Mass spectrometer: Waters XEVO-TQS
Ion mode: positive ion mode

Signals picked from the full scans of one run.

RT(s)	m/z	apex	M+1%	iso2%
124	118.828	6.7e6	-	-
124	119.148	6.4e6	-	-
131	119.020	7.0e6	-	-
132	118.892	7.4e6	-	-
136	165.193	6.0e6	-	-
137	118.700	6.0e6	-	-
161	140.090	9.6e6	-	-
164	140.154	8.9e6	-	-
166	139.577	8.4e6	-	-
167	99.167	1.2e7	-	-
167	117.163	6.4e6	-	-
171	140.218	9.3e6	-	-
173	99.039	1.1e7	-	-
174	99.231	1.0e7	-	-
177	139.834	9.0e6	-	-
178	98.847	1.2e7	-	-
178	98.591	9.5e6	-	-
178	98.526	8.8e6	-	-
178	139.770	8.7e6	-	-
179	139.898	1.2e7	-	-
179	99.103	1.2e7	-	-
179	140.282	7.3e6	-	-
180	139.642	9.1e6	-	-
180	98.462	7.4e6	-	-
181	140.026	1.0e7	-	-
183	98.975	1.2e7	-	-
184	98.783	1.2e7	-	-
184	139.706	1.0e7	-	-
189	98.655	9.3e6	-	-
189	99.295	7.5e6	-	-
192	98.911	1.2e7	-	-
197	98.719	1.1e7	-	-
201	139.962	1.0e7	-	-
235	139.513	7.3e6	-	-
276	174.927	1.2e7	-	-
276	174.607	6.0e6	-	-
277	174.799	1.2e7	-	-
277	174.735	9.7e6	-	-
277	175.440	8.3e6	-	-
277	84.117	6.2e6	-	-
277	70.155	6.0e6	-	-
278	175.055	1.1e7	-	-
278	83.924	6.7e6	-	-
279	175.376	1.1e7	-	-
279	125.424	6.5e6	-	-
280	175.120	1.2e7	-	-
280	175.248	1.1e7	-	-
280	111.655	1.1e7	-	-
281	175.312	1.2e7	-	-
281	119.597	6.6e6	-	-
282	112.040	1.9e7	-	-
282	112.104	1.8e7	-	-
282	112.168	1.7e7	-	-
282	112.232	1.7e7	-	-
282	120.045	1.1e7	-	-
282	119.917	9.7e6	-	-
282	120.237	9.7e6	-	-
282	119.853	8.8e6	-	-
282	112.424	7.5e6	-	-
282	119.661	7.4e6	-	-
282	70.027	6.1e6	-	-
283	111.911	1.5e7	-	-
283	111.783	1.4e7	-	-
283	112.360	1.4e7	-	-
283	111.719	1.4e7	-	-
283	175.184	1.1e7	-	-
283	125.040	1.1e7	-	-
283	119.981	1.0e7	-	-
283	111.591	9.9e6	-	-
283	120.365	6.7e6	-	-
283	118.764	6.0e6	-	-
284	111.847	1.5e7	-	-
284	120.109	1.1e7	-	-
284	120.173	9.6e6	-	-
284	119.789	9.2e6	-	-
284	120.301	9.1e6	-	-
284	174.671	8.3e6	-	-
284	119.725	7.1e6	-	-
285	125.296	1.2e7	-	-
285	124.848	8.5e6	-	-
286	124.912	9.8e6	-	-
286	84.181	6.7e6	-	-
286	124.656	6.7e6	-	-
286	84.245	5.9e6	-	-
287	84.053	6.0e6	-	-
288	124.976	1.3e7	-	-
288	174.863	1.0e7	-	-
288	125.360	7.6e6	-	-
288	69.899	6.9e6	-	-
288	83.989	6.0e6	-	-
289	125.232	1.1e7	-	-
289	125.104	1.1e7	-	-
289	124.784	8.9e6	-	-
290	124.720	8.2e6	-	-
290	96.029	6.0e6	-	-
291	125.168	1.0e7	-	-
292	174.991	1.1e7	-	-
292	69.835	6.8e6	-	-
292	70.219	6.2e6	-	-
294	142.715	7.0e6	-	-
